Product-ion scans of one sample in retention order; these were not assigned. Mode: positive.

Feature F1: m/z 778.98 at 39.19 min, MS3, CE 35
365.079 25
455.424 21
488.281 13
566.464 41
575.617 10
579.278 18
679.543 16
710.577 14
726.208 59
744.013 100
753.646 34
756.004 67
760.797 11
761.648 61

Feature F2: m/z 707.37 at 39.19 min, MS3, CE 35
480.341 34
623.848 43
624.922 38
634.774 53
652.822 45
662.953 25
667.143 43
689.632 53
690.310 40
692.609 62
694.728 29
696.102 66
696.886 40
698.186 100

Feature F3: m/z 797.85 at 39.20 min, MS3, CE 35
582.132 13
610.300 13
667.419 14
682.688 16
696.615 14
746.314 15
747.677 19
753.371 13
769.325 8
770.066 13
779.438 100
780.838 9
783.671 12
788.894 19

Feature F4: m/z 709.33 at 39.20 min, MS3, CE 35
297.050 19
578.598 40
587.984 100
598.591 68
600.189 15
609.489 7
613.851 12
617.319 52
654.792 69
667.464 76
679.092 70
680.273 44
694.080 51
696.418 21

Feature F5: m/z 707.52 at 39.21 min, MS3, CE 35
563.806 20
588.054 20
613.370 20
616.259 19
625.428 22
630.181 21
665.340 18
673.516 31
675.700 54
677.902 39
689.667 29
690.591 100
692.249 47
694.121 74

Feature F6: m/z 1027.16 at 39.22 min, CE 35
810.591 42
811.544 23
923.417 28
960.579 54
962.497 18
971.506 17
981.828 23
992.487 23
994.640 18
1001.126 48
1001.967 26
1006.427 69
1008.934 100
1011.125 22

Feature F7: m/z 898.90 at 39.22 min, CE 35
701.267 13
770.682 16
810.530 100
811.527 27
830.266 18
843.195 15
857.738 14
860.289 20
864.770 17
869.304 20
878.701 18
880.443 13
881.604 22
882.976 43

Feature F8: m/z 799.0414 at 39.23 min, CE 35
406.013 80
713.517 44
739.863 40
766.920 48
768.355 35
774.446 42
775.358 49
779.122 100
781.210 63
783.551 77
784.935 60
785.893 82
786.675 58
788.213 44

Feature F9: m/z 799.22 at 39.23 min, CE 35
405.852 99
713.528 77
734.628 59
739.291 85
745.451 67
746.180 44
769.263 55
777.151 50
778.356 68
779.192 100
781.691 55
783.555 72
785.287 71
786.100 90

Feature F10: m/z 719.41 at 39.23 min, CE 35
406.023 12
550.478 7
658.784 6
682.097 8
692.769 7
696.304 5
704.798 10
705.442 16
706.488 11
707.391 100
708.728 16
709.514 49
710.571 6

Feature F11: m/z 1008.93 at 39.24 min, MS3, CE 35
590.659 17
786.673 47
858.284 67
891.176 13
913.507 27
920.344 33
921.926 32
942.747 86
954.058 11
963.318 53
974.237 23
979.513 43
982.844 69
985.404 100

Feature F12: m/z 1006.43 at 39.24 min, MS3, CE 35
326.222 11
375.447 7
566.776 25
793.454 10
827.266 76
896.251 100
909.845 71
918.815 34
920.623 12
924.071 15
968.559 57
978.842 90
987.523 42
995.351 94

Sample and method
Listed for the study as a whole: food metagenome, blank sample
Instrument: LTQ-FT (Thermo Fisher Scientific)
Sample: organism: food metagenome; food: Cheese (Parmesan)
Study: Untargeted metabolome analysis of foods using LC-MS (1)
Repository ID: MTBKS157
